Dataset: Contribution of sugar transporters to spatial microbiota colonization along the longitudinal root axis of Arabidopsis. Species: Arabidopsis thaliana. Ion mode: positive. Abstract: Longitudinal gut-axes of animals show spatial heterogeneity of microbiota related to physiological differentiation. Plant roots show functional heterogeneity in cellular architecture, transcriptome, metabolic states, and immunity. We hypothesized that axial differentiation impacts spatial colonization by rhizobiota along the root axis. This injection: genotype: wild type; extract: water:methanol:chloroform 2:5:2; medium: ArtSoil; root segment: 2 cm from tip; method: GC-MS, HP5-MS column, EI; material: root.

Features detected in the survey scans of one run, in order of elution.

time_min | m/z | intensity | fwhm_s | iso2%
14.62 | 247.120 | 3.1e3 | 2 | -
14.62 | 305.147 | 2.3e4 | 2 | -
14.62 | 130.074 | 2.3e4 | 2 | -
14.62 | 131.038 | 2.1e4 | 2 | -
14.62 | 133.016 | 1.9e4 | 2 | -
14.62 | 364.186 | 1.3e4 | 2 | -
14.62 | 233.128 | 9.9e3 | 2 | -
14.62 | 143.055 | 9.8e3 | 2 | -
14.62 | 306.150 | 9.3e3 | 2 | -
14.62 | 114.040 | 7.2e3 | 2 | -
14.62 | 300.149 | 7.1e3 | 2 | -
14.62 | 244.122 | 6.8e3 | 2 | -
14.62 | 134.050 | 5.3e3 | 3 | -
14.62 | 172.100 | 5.2e3 | 2 | -
14.62 | 203.099 | 5.1e3 | 3 | -
14.62 | 308.161 | 5.1e3 | 2 | -
14.62 | 207.039 | 5.0e3 | 3 | -
14.62 | 302.145 | 4.1e3 | 2 | -
14.62 | 175.063 | 3.9e3 | 3 | -
14.62 | 91.055 | 3.6e3 | 2 | -
14.62 | 332.168 | 3.6e3 | 2 | -
14.62 | 186.095 | 3.5e3 | 2 | -
14.62 | 333.155 | 3.4e3 | 2 | -
14.62 | 132.045 | 3.4e3 | 2 | -
14.62 | 222.091 | 3.3e3 | 2 | -
14.62 | 345.158 | 3.3e3 | 2 | -
14.62 | 270.133 | 3.2e3 | 1 | -
14.62 | 82.031 | 3.1e3 | 2 | -
14.62 | 331.161 | 2.8e3 | 3 | -
14.62 | 366.187 | 2.7e3 | 2 | -
14.62 | 101.008 | 2.5e3 | 2 | -
14.62 | 279.148 | 2.5e3 | 2 | -
14.63 | 191.094 | 2.2e4 | 2 | 9
14.63 | 201.109 | 2.0e4 | 2 | -
14.63 | 277.152 | 1.8e4 | 2 | -
14.63 | 274.134 | 1.6e4 | 2 | 18
14.63 | 307.160 | 1.5e4 | 2 | 14
14.63 | 83.051 | 1.4e4 | 2 | -
14.63 | 216.093 | 1.2e4 | 2 | -
14.63 | 221.090 | 1.2e4 | 2 | -
14.63 | 163.071 | 1.0e4 | 2 | -
14.63 | 100.059 | 8.9e3 | 2 | -
14.63 | 232.118 | 8.9e3 | 2 | -
14.63 | 150.056 | 8.6e3 | 2 | -
14.63 | 374.170 | 8.6e3 | 2 | -
14.63 | 343.152 | 8.1e3 | 2 | -
14.63 | 262.134 | 7.6e3 | 2 | -
14.63 | 269.130 | 6.8e3 | 2 | -
14.63 | 376.182 | 6.4e3 | 2 | -
14.63 | 75.105 | 5.9e3 | 79 | -
14.63 | 365.189 | 5.8e3 | 2 | -
14.63 | 278.150 | 5.7e3 | 2 | -
14.63 | 101.045 | 5.6e3 | 2 | -
14.63 | 151.045 | 5.2e3 | 2 | -
14.63 | 344.155 | 5.0e3 | 2 | -
14.63 | 72.041 | 4.9e3 | 2 | -
14.63 | 234.113 | 4.9e3 | 2 | -
14.63 | 466.234 | 4.7e3 | 2 | 18
14.63 | 246.114 | 4.6e3 | 2 | -
14.63 | 464.222 | 4.6e3 | 2 | -
14.63 | 323.162 | 4.4e3 | 2 | -
14.63 | 202.109 | 4.3e3 | 2 | -
14.63 | 142.069 | 4.2e3 | 2 | -
14.63 | 215.092 | 3.9e3 | 1 | -
14.63 | 128.057 | 3.6e3 | 2 | -
14.63 | 173.088 | 3.5e3 | 2 | -
14.63 | 145.062 | 3.5e3 | 2 | -
14.63 | 331.158 | 3.0e3 | 3 | -
14.63 | 256.121 | 3.0e3 | 2 | -
14.63 | 86.045 | 2.9e3 | 2 | -
14.63 | 113.044 | 2.7e3 | 2 | -
14.63 | 259.122 | 2.5e3 | 3 | -
14.63 | 390.196 | 2.5e3 | 2 | 23
14.63 | 268.123 | 3.4e3 | 2 | -
14.63 | 102.045 | 3.1e3 | 2 | -
14.63 | 358.175 | 3.0e3 | 2 | -
14.63 | 206.240 | 2.5e3 | 2 | -
14.67 | 244.093 | 4.2e3 | 2 | -
14.67 | 174.115 | 7.2e3 | 2 | -
14.67 | 131.086 | 3.5e3 | 2 | -
14.68 | 156.123 | 7.4e3 | 1 | -
14.69 | 205.110 | 1.7e4 | 3 | -
14.69 | 273.119 | 4.4e3 | 2 | -
14.70 | 206.109 | 4.9e3 | 2 | -
14.70 | 303.126 | 4.4e3 | 2 | -
14.71 | 127.028 | 4.3e3 | 73 | -
14.71 | 305.146 | 4.1e3 | 2 | -
14.71 | 218.114 | 1.8e4 | 2 | -
14.71 | 191.095 | 1.5e4 | 2 | 9
14.71 | 361.175 | 1.1e4 | 1 | 17
14.71 | 189.082 | 9.7e3 | 1 | -
14.71 | 450.218 | 6.9e3 | 2 | 25
14.71 | 219.109 | 6.6e3 | 1 | -
14.71 | 169.071 | 5.8e3 | 2 | -
14.71 | 243.120 | 5.6e3 | 1 | -
14.71 | 206.104 | 4.5e3 | 1 | -
14.71 | 333.177 | 4.4e3 | 2 | -
14.71 | 467.222 | 4.0e3 | 2 | 25
14.71 | 172.086 | 3.9e3 | 1 | -
14.71 | 228.072 | 3.9e3 | 1 | -
14.71 | 257.109 | 3.9e3 | 2 | -
14.71 | 143.056 | 3.8e3 | 2 | -
14.71 | 241.081 | 3.8e3 | 1 | -
14.71 | 203.096 | 3.7e3 | 2 | -
14.71 | 134.046 | 3.5e3 | 5 | -
14.71 | 331.160 | 3.2e3 | 2 | -
14.71 | 232.102 | 3.2e3 | 2 | -
14.71 | 130.069 | 2.9e3 | 5 | -
14.71 | 259.121 | 2.8e3 | 2 | -
14.71 | 345.144 | 2.7e3 | 2 | -
14.71 | 271.120 | 2.7e3 | 1 | -
14.71 | 231.100 | 2.6e3 | 2 | -
14.71 | 190.085 | 2.5e3 | 2 | -
14.72 | 232.100 | 3.2e3 | 2 | -
14.75 | 117.039 | 1.9e4 | 4 | -
14.75 | 299.245 | 1.0e4 | 2 | 7
14.75 | 129.040 | 7.6e3 | 2 | -
14.77 | 324.164 | 3.7e3 | 1 | 13
14.78 | 160.082 | 2.0e4 | 2 | 5
14.78 | 129.074 | 2.0e4 | 2 | -
14.78 | 103.059 | 1.4e4 | 2 | -
14.78 | 229.111 | 9.9e3 | 2 | -
14.78 | 204.103 | 9.3e3 | 2 | -
14.78 | 89.043 | 8.3e3 | 2 | -
14.78 | 189.081 | 8.1e3 | 2 | -
14.78 | 191.094 | 3.9e3 | 3 | -
14.78 | 233.128 | 3.7e3 | 2 | -
14.78 | 291.132 | 3.6e3 | 2 | -
14.78 | 105.074 | 3.3e3 | 2 | -
14.78 | 100.059 | 3.1e3 | 2 | -
14.78 | 221.089 | 3.1e3 | 2 | -
14.78 | 307.160 | 3.1e3 | 1 | -
14.78 | 201.108 | 5.0e3 | 2 | -
14.78 | 130.073 | 4.9e3 | 2 | -
14.78 | 305.146 | 3.7e3 | 2 | -
14.78 | 277.152 | 3.5e3 | 2 | -
14.78 | 100.063 | 2.7e3 | 1 | -
14.78 | 83.052 | 2.6e3 | 2 | -
14.79 | 202.108 | 2.9e3 | 2 | -
14.82 | 218.106 | 1.1e4 | 2 | -
14.83 | 333.143 | 3.3e3 | 2 | -
14.88 | 244.092 | 1.0e4 | 2 | -
14.88 | 89.043 | 6.4e3 | 2 | -
14.88 | 221.089 | 3.9e3 | 3 | -
14.88 | 207.038 | 2.5e3 | 3 | -
14.89 | 117.039 | 1.6e4 | 2 | -
14.89 | 204.103 | 1.1e4 | 2 | -
14.89 | 331.163 | 7.0e3 | 2 | 16
14.89 | 129.039 | 4.2e3 | 3 | -
14.89 | 421.213 | 3.6e3 | 2 | 18
14.89 | 157.071 | 1.9e4 | 2 | 8
14.89 | 103.059 | 9.8e3 | 2 | -
14.89 | 307.162 | 9.5e3 | 2 | -
14.89 | 191.095 | 8.2e3 | 2 | -
14.89 | 229.111 | 6.6e3 | 2 | -
14.89 | 305.147 | 5.9e3 | 2 | -
14.89 | 133.041 | 5.7e3 | 2 | -
14.89 | 345.179 | 4.5e3 | 2 | 22
14.89 | 277.152 | 4.2e3 | 2 | -
14.89 | 130.072 | 3.0e3 | 3 | -
14.89 | 306.151 | 2.5e3 | 2 | -
14.89 | 129.074 | 1.4e4 | 2 | -
14.89 | 189.080 | 8.6e3 | 2 | -
14.89 | 231.124 | 3.0e3 | 2 | -
14.89 | 291.130 | 2.8e3 | 3 | -
14.89 | 255.127 | 2.6e3 | 2 | -
14.94 | 374.135 | 2.1e4 | 2 | 15
14.95 | 160.082 | 5.3e3 | 2 | -
14.96 | 333.141 | 2.1e4 | 2 | -
14.96 | 334.140 | 7.9e3 | 2 | -
14.97 | 359.123 | 5.6e3 | 2 | -
14.97 | 304.138 | 5.1e3 | 2 | -
14.97 | 449.175 | 3.3e3 | 2 | -
14.97 | 303.132 | 3.5e3 | 2 | -
14.98 | 233.107 | 5.3e3 | 2 | -
14.98 | 177.074 | 4.2e3 | 2 | -
14.98 | 72.041 | 4.1e3 | 2 | -
14.98 | 379.167 | 3.8e3 | 2 | -
14.98 | 127.055 | 3.4e3 | 2 | -
14.98 | 91.057 | 2.7e3 | 2 | -
14.98 | 454.221 | 2.5e3 | 2 | -
14.98 | 131.040 | 2.2e4 | 2 | -
14.98 | 169.071 | 2.0e4 | 1 | -
14.98 | 133.016 | 1.9e4 | 2 | -
14.98 | 203.095 | 1.8e4 | 2 | -
14.98 | 361.173 | 1.7e4 | 1 | 18
14.98 | 345.143 | 1.7e4 | 2 | 24
14.98 | 69.034 | 1.7e4 | 1 | -
14.98 | 305.146 | 1.7e4 | 2 | -
14.98 | 143.056 | 1.4e4 | 2 | -
14.98 | 271.123 | 1.3e4 | 1 | 18
14.98 | 306.151 | 1.2e4 | 2 | -
14.98 | 157.070 | 1.2e4 | 1 | 53
14.98 | 317.147 | 1.0e4 | 1 | -
14.98 | 215.096 | 1.0e4 | 2 | -
14.98 | 163.066 | 9.5e3 | 2 | -
14.98 | 130.072 | 9.2e3 | 2 | -
14.98 | 206.104 | 9.2e3 | 1 | -
14.98 | 331.161 | 8.0e3 | 1 | -
14.98 | 89.043 | 7.8e3 | 3 | -
14.98 | 113.044 | 7.6e3 | 2 | 24
14.98 | 150.052 | 7.0e3 | 2 | -
14.98 | 190.085 | 6.9e3 | 1 | -
14.98 | 242.119 | 6.4e3 | 1 | -
14.98 | 135.009 | 6.3e3 | 1 | -
14.98 | 245.112 | 6.3e3 | 2 | -
14.98 | 220.115 | 6.3e3 | 1 | -
14.98 | 81.036 | 6.2e3 | 2 | -
14.98 | 307.145 | 6.0e3 | 2 | -
14.98 | 265.090 | 5.8e3 | 1 | -
14.98 | 151.042 | 5.6e3 | 2 | -
14.98 | 225.057 | 5.3e3 | 2 | -
14.98 | 231.107 | 5.3e3 | 1 | -
14.98 | 471.172 | 5.1e3 | 1 | 53
14.98 | 134.046 | 4.9e3 | 2 | -
14.98 | 183.052 | 4.6e3 | 1 | -
14.98 | 170.076 | 4.6e3 | 2 | -
14.98 | 61.013 | 4.1e3 | 2 | -
14.98 | 318.150 | 4.0e3 | 2 | -
14.98 | 175.063 | 3.8e3 | 2 | -
14.98 | 169.014 | 3.8e3 | 1 | -
14.98 | 230.116 | 3.7e3 | 2 | -
14.98 | 111.030 | 3.6e3 | 1 | -
14.98 | 142.078 | 3.5e3 | 1 | -
14.98 | 263.073 | 3.5e3 | 2 | -
14.98 | 171.082 | 3.4e3 | 2 | -
14.98 | 255.091 | 3.1e3 | 2 | -
14.98 | 99.030 | 3.1e3 | 2 | -
14.98 | 216.099 | 3.0e3 | 1 | -
14.98 | 237.055 | 3.0e3 | 2 | -
14.98 | 145.068 | 2.6e3 | 1 | -
14.98 | 201.097 | 2.6e3 | 2 | -
14.98 | 64.962 | 2.6e3 | 1 | -
14.98 | 207.100 | 2.5e3 | 2 | -
14.98 | 92.994 | 2.1e4 | 2 | 37
14.98 | 257.107 | 1.4e4 | 1 | -
14.98 | 381.121 | 1.2e4 | 1 | 50
14.98 | 167.016 | 8.1e3 | 1 | -
14.98 | 360.166 | 7.8e3 | 1 | -
14.98 | 229.111 | 7.4e3 | 1 | -
14.98 | 101.042 | 7.2e3 | 2 | -
14.98 | 155.058 | 7.0e3 | 2 | -
14.98 | 450.217 | 5.6e3 | 1 | -
14.98 | 177.077 | 4.7e3 | 2 | -
14.98 | 486.196 | 4.1e3 | 1 | 67
14.98 | 109.031 | 3.7e3 | 1 | -
14.98 | 105.052 | 2.5e3 | 1 | -
15.00 | 355.076 | 2.1e4 | 2 | 22
15.00 | 460.962 | 7.0e3 | 2 | 33
15.00 | 267.006 | 5.2e3 | 2 | -
15.00 | 475.011 | 4.0e3 | 2 | 36
15.00 | 295.109 | 3.6e3 | 1 | -
15.00 | 156.086 | 3.4e3 | 1 | -
15.00 | 415.043 | 1.2e4 | 2 | 28
15.00 | 207.037 | 1.2e4 | 2 | -
15.00 | 326.975 | 6.4e3 | 2 | -
15.00 | 324.993 | 4.5e3 | 2 | -
15.00 | 400.996 | 4.3e3 | 2 | -
15.00 | 399.012 | 3.5e3 | 2 | -
15.00 | 458.981 | 2.7e3 | 2 | -
15.05 | 217.107 | 8.6e3 | 1 | -
15.05 | 117.040 | 4.9e3 | 3 | -
15.06 | 131.074 | 3.1e3 | 2 | -
15.08 | 333.147 | 2.6e3 | 3 | -
15.12 | 331.161 | 2.6e3 | 6 | -
15.15 | 227.104 | 7.5e3 | 2 | 11
15.15 | 207.038 | 2.5e3 | 3 | -
15.16 | 353.123 | 4.0e3 | 2 | -
15.16 | 246.114 | 3.4e3 | 2 | -
15.16 | 219.108 | 2.8e3 | 2 | -
15.16 | 305.145 | 2.7e3 | 2 | -
15.19 | 333.143 | 4.3e3 | 2 | -
15.19 | 292.138 | 4.0e3 | 3 | 14
15.20 | 319.160 | 3.4e3 | 4 | -
15.21 | 133.050 | 3.4e3 | 2 | -
15.21 | 305.146 | 3.4e3 | 3 | 24
15.21 | 435.195 | 2.7e3 | 2 | 27
15.22 | 189.080 | 1.1e4 | 2 | -
15.22 | 192.096 | 1.0e4 | 2 | -
15.22 | 129.073 | 5.7e3 | 2 | -
15.22 | 117.039 | 4.6e3 | 4 | -
15.22 | 133.017 | 3.8e3 | 2 | -
15.22 | 73.126 | 3.4e3 | 3 | -
15.22 | 190.082 | 2.6e3 | 2 | -
15.22 | 143.055 | 2.5e3 | 3 | -
15.26 | 291.137 | 4.6e3 | 2 | -
15.26 | 117.071 | 3.4e3 | 2 | -
15.26 | 201.086 | 2.7e3 | 2 | -
15.26 | 157.105 | 2.8e3 | 2 | -
15.31 | 237.134 | 5.6e3 | 2 | -
15.31 | 333.191 | 3.2e3 | 2 | -
15.32 | 67.056 | 4.0e3 | 2 | -
15.32 | 97.067 | 2.7e3 | 2 | -
15.33 | 129.040 | 1.3e4 | 2 | -
15.33 | 311.246 | 8.0e3 | 2 | 9
15.33 | 84.058 | 4.8e3 | 2 | -
15.33 | 81.071 | 4.4e3 | 2 | -
15.33 | 96.059 | 4.0e3 | 2 | -
15.33 | 185.102 | 3.4e3 | 2 | -
15.33 | 95.086 | 3.4e3 | 2 | -
15.33 | 199.119 | 2.5e3 | 2 | -
15.33 | 98.074 | 2.5e3 | 2 | -
15.33 | 145.071 | 2.5e3 | 2 | -
15.36 | 327.119 | 3.0e3 | 2 | -
15.36 | 374.169 | 4.3e3 | 2 | 23
15.36 | 259.121 | 3.7e3 | 3 | -
15.36 | 292.136 | 2.7e3 | 2 | -
15.36 | 332.158 | 2.5e3 | 2 | -
15.37 | 129.045 | 3.7e3 | 1 | -
15.37 | 189.087 | 2.7e3 | 3 | -
15.39 | 204.103 | 1.5e4 | 2 | -
15.40 | 117.072 | 4.8e3 | 2 | -
15.42 | 130.063 | 2.7e3 | 3 | -
15.42 | 157.070 | 1.1e4 | 2 | -
15.42 | 435.190 | 6.6e3 | 2 | 21
15.42 | 229.111 | 5.1e3 | 2 | -
15.42 | 245.105 | 2.8e3 | 2 | -
15.42 | 278.151 | 2.5e3 | 2 | -
15.43 | 205.111 | 2.0e4 | 2 | -
15.43 | 189.080 | 1.2e4 | 2 | -
15.43 | 433.179 | 1.0e4 | 2 | -
15.43 | 129.073 | 9.7e3 | 2 | -
15.43 | 359.158 | 8.6e3 | 2 | 19
15.43 | 103.059 | 7.8e3 | 2 | -
15.43 | 131.039 | 7.7e3 | 10 | -
15.43 | 277.151 | 7.3e3 | 2 | -
15.43 | 331.162 | 6.1e3 | 2 | -
15.43 | 191.094 | 5.9e3 | 2 | -
15.43 | 133.048 | 5.0e3 | 1 | -
15.43 | 206.111 | 5.0e3 | 2 | -
15.43 | 133.016 | 4.4e3 | 1 | -
15.43 | 129.039 | 4.1e3 | 4 | -
15.43 | 291.130 | 3.1e3 | 2 | -
15.43 | 143.055 | 5.6e3 | 2 | -
15.43 | 345.142 | 3.3e3 | 2 | -
15.45 | 297.138 | 1.3e4 | 2 | -
15.46 | 221.089 | 1.8e4 | 2 | 15
15.46 | 295.109 | 9.6e3 | 2 | -
15.46 | 207.037 | 8.1e3 | 2 | -
15.47 | 281.057 | 8.0e3 | 2 | -
15.47 | 140.035 | 5.3e3 | 2 | -
15.47 | 369.128 | 4.7e3 | 2 | -
15.47 | 355.077 | 2.9e3 | 2 | -
15.51 | 76.028 | 2.3e4 | 2 | -
15.51 | 69.071 | 2.2e4 | 2 | -
15.51 | 95.087 | 1.9e4 | 2 | -
15.51 | 77.025 | 1.7e4 | 3 | -
15.51 | 133.067 | 1.7e4 | 2 | -
15.51 | 116.032 | 1.4e4 | 2 | -
15.51 | 83.087 | 1.4e4 | 2 | -
15.51 | 243.181 | 1.2e4 | 1 | -
15.51 | 72.041 | 1.2e4 | 2 | -
15.51 | 229.165 | 1.2e4 | 2 | -
15.51 | 97.102 | 8.5e3 | 2 | -
15.51 | 227.150 | 7.9e3 | 2 | -
15.51 | 109.103 | 7.2e3 | 1 | -
15.51 | 97.066 | 7.0e3 | 2 | -
15.51 | 215.149 | 6.5e3 | 2 | -
15.51 | 173.101 | 6.3e3 | 2 | -
15.51 | 213.134 | 6.1e3 | 2 | -
15.51 | 99.066 | 5.9e3 | 2 | -
15.51 | 299.245 | 5.7e3 | 2 | -
15.51 | 195.177 | 4.5e3 | 2 | -
15.51 | 71.087 | 3.8e3 | 2 | -
15.51 | 188.121 | 3.8e3 | 2 | -
15.51 | 255.182 | 3.4e3 | 1 | -
15.51 | 230.169 | 3.4e3 | 2 | -
15.51 | 91.057 | 3.3e3 | 2 | -
15.51 | 312.253 | 3.3e3 | 1 | -
15.51 | 135.118 | 3.1e3 | 2 | -
15.51 | 86.055 | 2.9e3 | 2 | -
15.51 | 216.151 | 2.9e3 | 2 | -
15.51 | 154.138 | 2.5e3 | 1 | -
15.51 | 143.055 | 2.2e4 | 2 | -
15.51 | 285.229 | 1.9e4 | 2 | -
15.51 | 81.071 | 1.8e4 | 2 | -
15.51 | 61.012 | 1.6e4 | 2 | -
15.51 | 67.055 | 1.6e4 | 2 | -
15.51 | 98.074 | 1.5e4 | 2 | -
15.51 | 269.198 | 1.3e4 | 2 | -
15.51 | 171.086 | 1.2e4 | 2 | -
15.51 | 187.117 | 1.1e4 | 2 | -
15.51 | 257.197 | 1.0e4 | 2 | -
15.51 | 269.267 | 1.0e4 | 2 | -
15.51 | 159.086 | 9.6e3 | 1 | -
15.51 | 111.084 | 9.2e3 | 2 | -
15.51 | 69.033 | 7.1e3 | 2 | -
15.51 | 271.212 | 7.0e3 | 2 | -
15.51 | 85.050 | 6.9e3 | 2 | -
15.51 | 84.058 | 6.6e3 | 2 | -
15.51 | 89.043 | 6.2e3 | 2 | -
15.51 | 93.071 | 5.6e3 | 2 | -
15.51 | 241.165 | 5.4e3 | 2 | -
15.51 | 157.071 | 5.3e3 | 2 | -
15.51 | 199.119 | 5.3e3 | 1 | -
15.51 | 172.096 | 4.9e3 | 2 | -
15.51 | 105.039 | 4.8e3 | 1 | -
15.51 | 112.090 | 4.6e3 | 2 | -
15.51 | 83.051 | 4.5e3 | 2 | -
15.51 | 283.215 | 4.3e3 | 2 | -
